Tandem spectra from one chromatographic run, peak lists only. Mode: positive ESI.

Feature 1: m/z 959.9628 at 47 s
strong (>30%): 720.7354 957.9672 959.9736
medium (5-30%): 612.9946 704.6896 819.6483 825.9501 841.8187 844.3060 845.4681 848.6691 849.6661 907.1627 958.0253

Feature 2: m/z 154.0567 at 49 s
strong (>30%): 154.0571
medium (5-30%): 132.0452 133.9760 141.0176 141.0493 148.0260

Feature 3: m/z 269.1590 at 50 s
strong (>30%): 145.0861 163.1048 269.1579
medium (5-30%): 89.0596 101.0642 107.0643 155.1467 209.0864 232.9275 234.9558 245.1026 249.0940 250.9461 252.9650

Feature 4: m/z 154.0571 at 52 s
strong (>30%): 154.0579
medium (5-30%): 132.0470 133.0425 141.0496 143.0420

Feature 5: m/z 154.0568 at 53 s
strong (>30%): 154.0564
medium (5-30%): 95.0855 117.9330 119.0350 124.9711 125.0000 128.0390 132.0457 134.9846 135.9434 136.9598 137.1106 142.0444
weak (<5%): 125.9549

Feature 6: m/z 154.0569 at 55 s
strong (>30%): 154.0565
medium (5-30%): 125.0035 132.0422 134.0116
weak (<5%): 99.0528

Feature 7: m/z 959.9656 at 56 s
strong (>30%): 157.0986 424.4691 486.9591 796.1655 826.6830 959.9650
medium (5-30%): 249.9210 359.8223 382.9415 503.0574 741.8168 831.6400 921.9922

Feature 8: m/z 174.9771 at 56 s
strong (>30%): 116.9765 154.0550 158.0065
medium (5-30%): 148.0180 151.0753 156.9734 157.0491

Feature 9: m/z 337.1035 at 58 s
strong (>30%): 337.1084
medium (5-30%): 133.0830 144.0924 206.8808 260.8924 277.0955 291.1126 293.9953 299.8972 302.8864 307.9873 316.8691 317.2449 335.1411

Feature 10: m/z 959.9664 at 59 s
strong (>30%): 395.4789 959.9695
medium (5-30%): 454.3359 589.1186 597.7800 626.6760 636.7620 656.9827 713.9571 715.4666 744.6987 780.6818 842.0462 874.6220

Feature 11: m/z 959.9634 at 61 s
strong (>30%): 959.9712
medium (5-30%): 344.9737 474.9507 597.7657 611.7517 655.9590 693.9637 708.0732 716.2115 748.6487 752.7722 815.3723 826.7490 940.9560

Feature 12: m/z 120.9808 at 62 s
strong (>30%): 84.9595
medium (5-30%): 97.0290 102.9701

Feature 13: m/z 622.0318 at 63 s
strong (>30%): 622.0361
medium (5-30%): 187.9692 229.9229 292.9242 310.0309 332.9350 349.9647 385.0138 416.9478 488.7903 489.8770 540.0135 574.9904 586.9364

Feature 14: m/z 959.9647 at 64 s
strong (>30%): 959.9695
medium (5-30%): 520.8866 631.5187 731.2692 775.6472 834.6385 839.6959 844.9958 956.4254 957.9785 958.0358

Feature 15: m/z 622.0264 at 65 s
strong (>30%): 622.0339
medium (5-30%): 185.9657 206.9658 245.9353 312.9832 336.9502 352.9516 373.9560 375.8794 397.7972 481.7975 511.2175 540.0099 556.8295

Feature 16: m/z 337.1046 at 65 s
strong (>30%): 337.1053
medium (5-30%): 258.1490 279.1392
weak (<5%): 242.1268 295.3612

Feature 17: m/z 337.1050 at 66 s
strong (>30%): 337.1029
medium (5-30%): 117.0953 188.0713 209.0708 226.8761 288.8833 308.9104 331.0213

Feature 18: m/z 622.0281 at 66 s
strong (>30%): 622.0297
medium (5-30%): 183.9772 241.9410 274.9622 309.9703 311.9529 349.9687 404.8218 432.7285 438.4527 440.8493 455.9843 528.9258 565.7892

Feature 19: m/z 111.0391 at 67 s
strong (>30%): 79.0164 91.0303 97.0669 99.0123 100.0324

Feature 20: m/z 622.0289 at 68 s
strong (>30%): 622.0292
medium (5-30%): 226.9753 247.9391 274.9279 331.8857 356.8053 371.0935 408.9683 432.9226 455.9918 488.8004 496.7448 540.0010 597.4625

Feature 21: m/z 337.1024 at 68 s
strong (>30%): 337.1058
medium (5-30%): 204.9974 230.9358 233.1777 254.8750 290.8957 292.8861 318.8911 319.2236
weak (<5%): 167.0428

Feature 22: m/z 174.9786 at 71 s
strong (>30%): 130.0479 134.0116 136.9816 150.0141 150.0423 152.9872 154.0578 156.9664 157.0275 157.9591 157.9828 158.0059
medium (5-30%): 116.9720

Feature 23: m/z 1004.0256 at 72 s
strong (>30%): 943.9922 944.9888
medium (5-30%): 157.0843 305.0479 397.8926 515.7317 690.6334 703.7093 814.6949 895.5982 895.7733 944.0875 946.0024
weak (<5%): 948.4335

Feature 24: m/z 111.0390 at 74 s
strong (>30%): 88.0225 93.0673

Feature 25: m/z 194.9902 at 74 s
strong (>30%): 176.9800
medium (5-30%): 158.9732 179.0906

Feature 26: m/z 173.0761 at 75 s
strong (>30%): 169.0424
medium (5-30%): 92.9468

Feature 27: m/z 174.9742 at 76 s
strong (>30%): 144.9830 154.0562 156.9599
medium (5-30%): 105.0297 107.0026 120.9559 123.0789 124.9994 138.9620 140.9603 151.9394 158.0085 158.9623

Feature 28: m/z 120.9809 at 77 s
strong (>30%): 84.9600 102.9708 120.9809
medium (5-30%): 86.9565 97.0308

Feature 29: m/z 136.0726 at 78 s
strong (>30%): 136.0741

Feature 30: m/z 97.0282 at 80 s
strong (>30%): 97.0070
medium (5-30%): 97.0773 97.4290

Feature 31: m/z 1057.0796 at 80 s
strong (>30%): 943.9941
medium (5-30%): 132.9028 136.0750 594.9205 678.9824 752.5690 823.9364 914.6840 922.0001 944.1464 944.9967 945.9824 978.9531 992.5818

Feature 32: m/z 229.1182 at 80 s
strong (>30%): 118.0929 229.1154
medium (5-30%): 182.9816 183.1112 211.1101

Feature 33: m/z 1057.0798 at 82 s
strong (>30%): 943.9972
medium (5-30%): 136.0714 136.1119 353.0801 448.8208 519.4980 796.6785 835.6673 944.0831 944.1376 944.9996 945.9750 1006.9471 1042.9700

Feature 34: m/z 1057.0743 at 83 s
strong (>30%): 943.9920
medium (5-30%): 129.0553 136.0751 137.0809 140.0668 529.9548 614.6932 747.6471 757.3339 849.5564 859.8486 944.4982 944.9842 945.0418

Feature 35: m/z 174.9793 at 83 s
strong (>30%): 114.0923 154.0563 174.9825
medium (5-30%): 156.9673 158.0045

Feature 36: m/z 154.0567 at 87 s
strong (>30%): 132.0453 154.0568
medium (5-30%): 110.9745 135.0101 135.9474 137.0743 141.0475 151.0285

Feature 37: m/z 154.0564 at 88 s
strong (>30%): 154.0566
medium (5-30%): 97.0203 117.0418 118.9981 125.0559 132.0405 133.9761 135.9494 136.0786 141.0495 145.0162
weak (<5%): 124.9987 133.8462 137.0108

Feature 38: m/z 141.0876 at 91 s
strong (>30%): 103.9737 141.0880
medium (5-30%): 130.9982

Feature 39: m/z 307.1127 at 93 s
strong (>30%): 115.0768 193.0394 242.9374 251.9071 261.1208 263.0800 271.9009 271.9197 305.2505
medium (5-30%): 141.1028 193.0834

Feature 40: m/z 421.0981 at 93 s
strong (>30%): 237.0643 263.0810 307.1083 329.0866 396.8701 421.0989
medium (5-30%): 167.0374 199.0269 219.0607 278.9349 293.9191 332.8905 341.8570 368.8556

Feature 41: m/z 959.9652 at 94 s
strong (>30%): 959.9678
medium (5-30%): 373.9014 678.9947 712.6464 768.1758 813.6738 846.5685 922.0061 958.0162
weak (<5%): 559.6677 742.4717 953.7924

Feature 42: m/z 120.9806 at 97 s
strong (>30%): 84.9601 102.9694 120.9805
medium (5-30%): 88.0258
weak (<5%): 84.9824

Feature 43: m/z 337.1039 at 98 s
strong (>30%): 291.1608 292.9014
medium (5-30%): 298.1198 302.3628 335.2285

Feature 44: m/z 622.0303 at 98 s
strong (>30%): 622.0308
medium (5-30%): 230.1590 252.9675 314.8615 327.9598 330.8791 331.9684 333.9601 336.9450 410.8253 447.8994 483.8049 493.9853 515.8987

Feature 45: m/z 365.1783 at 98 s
strong (>30%): 365.1783
medium (5-30%): 165.0200 177.1040 254.8713 264.9016 303.1823
weak (<5%): 111.1146 281.0156 349.0724

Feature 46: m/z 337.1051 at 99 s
strong (>30%): 229.1008 337.1070
medium (5-30%): 245.0482 303.3687 315.9568 320.8974
weak (<5%): 300.0542

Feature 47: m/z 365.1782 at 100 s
strong (>30%): 365.1763
medium (5-30%): 156.0756 233.1183 303.0909 314.8817 336.8786 347.2740 347.9990 349.2550 363.1640 363.1939
weak (<5%): 309.1629

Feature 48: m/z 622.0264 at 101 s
strong (>30%): 622.0326
medium (5-30%): 211.9288 223.9424 269.9352 287.9474 311.9472 393.9762 413.9742 428.8427 429.8467 499.7542 539.9996 592.9138 598.3438

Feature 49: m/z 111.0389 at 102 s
strong (>30%): 90.5264 98.5105 99.5281
medium (5-30%): 108.5331
weak (<5%): 81.2528

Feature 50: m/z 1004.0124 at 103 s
strong (>30%): 943.9855 944.9969
medium (5-30%): 84.9128 671.1803 681.6136 708.6784 839.8226 946.9781 975.2368
weak (<5%): 945.9780

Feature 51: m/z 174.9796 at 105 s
strong (>30%): 174.9784
medium (5-30%): 132.0455 134.9777 156.9682 160.0851

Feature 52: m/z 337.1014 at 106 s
strong (>30%): 335.1665 337.1023
medium (5-30%): 86.0992 273.8907 293.2758 308.9268

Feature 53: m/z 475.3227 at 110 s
strong (>30%): 249.1552
medium (5-30%): 116.0322 223.0607 227.1765 250.1625 315.0538 320.8951 332.8458 381.7265 397.3684 404.8584 408.8603 475.3252
weak (<5%): 161.1306

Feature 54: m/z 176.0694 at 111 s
strong (>30%): 154.0559 176.0698
medium (5-30%): 112.9904 132.0420 139.0529 140.9594 156.9580 156.9855 157.9722 158.9716 159.0004

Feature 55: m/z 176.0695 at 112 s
strong (>30%): 154.0554 176.0691
medium (5-30%): 95.9767 119.0331 132.0444 140.9688 158.0081
weak (<5%): 110.0271 110.9808 121.9987 133.9815 145.9614 159.9826 166.9723

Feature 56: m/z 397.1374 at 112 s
strong (>30%): 351.1340
medium (5-30%): 219.0536 237.0665 263.0777 307.1065 352.1331
weak (<5%): 308.1204 318.0125 322.1400

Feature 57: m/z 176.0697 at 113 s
strong (>30%): 154.0573 176.0702
medium (5-30%): 132.0451
weak (<5%): 117.9714 140.9587 145.0233 145.0490 155.0608 156.9724 157.0161 158.1157 158.9705

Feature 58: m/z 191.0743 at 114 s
strong (>30%): 143.9967 191.0759
medium (5-30%): 101.0470 145.0495 160.0577 163.0201 174.9991

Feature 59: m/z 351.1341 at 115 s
strong (>30%): 237.0679 351.1389
medium (5-30%): 251.0783 254.8736 264.0879 278.9430 281.0869 307.1078 311.1946 313.2061 313.9363 341.7988 349.1393
weak (<5%): 220.1849

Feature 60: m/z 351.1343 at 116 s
strong (>30%): 351.1394
medium (5-30%): 156.0799 211.1284 247.1648 251.0782 277.3327 296.9774 307.1019 330.8944 331.8570 338.8920 349.1459
weak (<5%): 180.0918 254.0712

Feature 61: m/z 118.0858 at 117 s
strong (>30%): 118.0875

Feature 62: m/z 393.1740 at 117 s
strong (>30%): 393.1754
medium (5-30%): 267.1569 302.8759 318.8580 324.8840 328.1857 337.9906 356.8452 361.1459 368.8871 379.2052 380.3561 391.2123
weak (<5%): 287.1044

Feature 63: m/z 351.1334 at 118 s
strong (>30%): 351.1349
medium (5-30%): 170.0421 174.1742 181.0317 193.0422 204.8833 219.0578 263.0753 264.0853 281.0894 282.0906 291.9022 307.1083 311.0980

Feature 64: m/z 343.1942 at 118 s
strong (>30%): 89.0598 181.1080 267.1625 308.9524 324.2804 343.1991
medium (5-30%): 101.0607 107.0664 146.0913 207.0294 255.8780 317.0946 327.1945 327.9091

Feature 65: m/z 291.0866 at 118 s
strong (>30%): 107.0725 123.0468 139.0405 140.0407 165.0549 230.9733 291.0825
medium (5-30%): 119.0493 133.0358 179.0742 203.9469 254.8906 264.9056 289.1403

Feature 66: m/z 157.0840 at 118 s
strong (>30%): 95.0831 102.0917 131.9566 141.0942 142.9904
medium (5-30%): 152.1033

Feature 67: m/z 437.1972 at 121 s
strong (>30%): 437.1974
medium (5-30%): 147.1096 215.9236 233.1808 236.0311 247.1209 296.8314 304.0183 338.8904 357.0660 434.6792
weak (<5%): 348.8648 352.1362 376.8138

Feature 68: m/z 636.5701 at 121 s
strong (>30%): 154.0547 176.0696
medium (5-30%): 132.0453 263.0807 351.1262 373.9146 425.9829 542.0655 543.7791 565.9632 593.1003
weak (<5%): 169.0102 247.0845 393.8337

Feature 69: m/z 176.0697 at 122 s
strong (>30%): 176.0699
medium (5-30%): 132.0450 154.0581
weak (<5%): 100.9917 110.0242 115.1092 123.0382 131.0027 139.0524 141.0507 145.0501 156.9616 163.0327 170.9613

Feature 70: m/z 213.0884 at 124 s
strong (>30%): 213.0878
medium (5-30%): 123.0385 142.9847 149.9349 151.0456 169.0605 175.0385 191.9488 197.0155
weak (<5%): 147.0473 195.1154

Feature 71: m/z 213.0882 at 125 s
strong (>30%): 213.0892
medium (5-30%): 147.0536 149.0168 153.1581 160.0582 162.0182 182.0853 191.0713 194.0370 209.9464 211.0898
weak (<5%): 176.9523

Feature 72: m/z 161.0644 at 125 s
strong (>30%): 161.0658
medium (5-30%): 84.9590 91.0547 97.9687 102.9798 113.9614 126.0472 139.0488 141.9632 143.9954
weak (<5%): 120.9768

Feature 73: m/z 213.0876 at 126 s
strong (>30%): 213.0875
medium (5-30%): 132.0448 138.0485 145.0507 152.9329 159.0322 160.0561 169.0651 191.0719 193.0447
weak (<5%): 134.0339 139.0478 182.0705 195.1274

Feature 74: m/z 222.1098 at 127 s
strong (>30%): 222.1078
medium (5-30%): 98.9895 149.0333 163.0527 165.1448 172.9135 184.0706

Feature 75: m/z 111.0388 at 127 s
strong (>30%): 79.0177 88.0260 90.0052 92.9467
medium (5-30%): 79.0759 99.0122

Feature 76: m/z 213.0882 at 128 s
strong (>30%): 160.0566 213.0886
medium (5-30%): 147.0483 161.0576 166.9314 167.0589 176.1347 176.9820 181.0365 182.0734 191.0728 195.1222 197.0090

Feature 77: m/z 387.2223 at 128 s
strong (>30%): 145.0853 387.2206
medium (5-30%): 163.0914 235.0787 269.1562 281.1605 302.8726 320.8900 343.1928 352.8637 356.3526 359.2513 369.8666 370.8893

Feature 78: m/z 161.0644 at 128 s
strong (>30%): 125.9880 143.9940 161.0675
medium (5-30%): 102.9659 138.9931 139.0533 155.9883

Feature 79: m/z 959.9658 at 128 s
strong (>30%): 850.4976 952.0214 959.9574
medium (5-30%): 319.9255 465.0418 487.7200 498.4865 602.2924 609.7520 681.7322 734.6714 779.6545 791.3437 957.9781

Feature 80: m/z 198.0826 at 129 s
strong (>30%): 198.0831
medium (5-30%): 176.0720
weak (<5%): 147.9311 153.1259 154.0601 154.1201 158.0007 163.0011 167.0655 171.0291 174.9684 176.0150 176.9991 192.9898

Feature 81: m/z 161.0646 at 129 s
strong (>30%): 131.9729 143.9954
medium (5-30%): 115.0936 125.9819 141.9554 144.9999 152.0403
weak (<5%): 112.9539

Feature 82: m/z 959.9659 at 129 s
strong (>30%): 959.9659
medium (5-30%): 181.0809 308.9172 420.1441 488.1671 505.9125 524.8600 545.9660 628.9316 677.6128 844.6500 851.0053 890.1438 957.9943

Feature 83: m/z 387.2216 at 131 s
strong (>30%): 145.0840 387.2254
medium (5-30%): 89.0562 101.0623 102.0601 119.0730 131.0757 163.0955 207.1247 269.1619 313.3365 316.8563 325.1944 349.4002

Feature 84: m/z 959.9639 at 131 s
strong (>30%): 959.9700
medium (5-30%): 183.1204 409.4787 548.9017 611.1117 675.8370 711.9800 735.7021 751.6846 753.4170 774.8456 815.8607 857.6230 903.7534

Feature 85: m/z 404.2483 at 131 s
strong (>30%): 176.1089 198.0916 387.2213 402.2135
medium (5-30%): 145.0903 203.1062 250.8732 263.0804 296.8653 322.9340 344.8640 347.1256 352.8920 376.3567

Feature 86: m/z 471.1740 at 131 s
strong (>30%): 425.1685
medium (5-30%): 112.0839 213.0571 228.1334 245.0248 263.0833 305.3624 319.9811 323.3012 381.1418 382.2347 404.1936 426.1646 469.2021

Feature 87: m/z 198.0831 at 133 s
strong (>30%): 198.0831
medium (5-30%): 154.0574 176.0695
weak (<5%): 126.0443 132.0438 139.0482 145.0163 158.0452 167.0634 174.9813 175.0242 181.0374 189.0416 195.0539

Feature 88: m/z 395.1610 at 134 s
strong (>30%): 395.1655
medium (5-30%): 145.0180 198.0878 219.0553 219.0895 252.0861 263.0780 272.0420 332.8884 351.1267 393.1747
weak (<5%): 149.0204 237.0596 249.0999

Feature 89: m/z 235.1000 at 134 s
strong (>30%): 235.1018
medium (5-30%): 169.0614
weak (<5%): 132.0423 146.0615 167.0638 191.0730 198.0853 205.0380 206.9803 208.0851 213.0898 216.9429 217.1050 219.0548

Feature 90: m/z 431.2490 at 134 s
strong (>30%): 395.1626 431.2489
medium (5-30%): 89.0518 101.0599 145.0849 175.0964 189.0588 207.1240 259.1191 269.1691 286.3249 343.2017 351.1256 384.1944

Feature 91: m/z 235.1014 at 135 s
strong (>30%): 235.1015
medium (5-30%): 154.0583 182.0689 204.0799 213.0869
weak (<5%): 124.9888 145.0532 160.0551 168.9543 169.0618 175.0264 194.0431 202.9478 216.9475

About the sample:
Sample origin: Homo sapiens
Instrument: maXis
Preparation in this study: Skin swabbed with moist swab (50% ethanol), extracted in ethanol-water 1:1, internal standards sulfadimethoxine and sulfachloropyridazine; reverse phase C18, ESI positive, maXis QTOF.
Method: C18 reverse phase, ESI positive, maXis
Material: facial skin swab
Clinical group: healthy
Extract: ethanol-water 1:1
Title: Shiseido skin samples
Keywords: skin, beauty products
MassIVE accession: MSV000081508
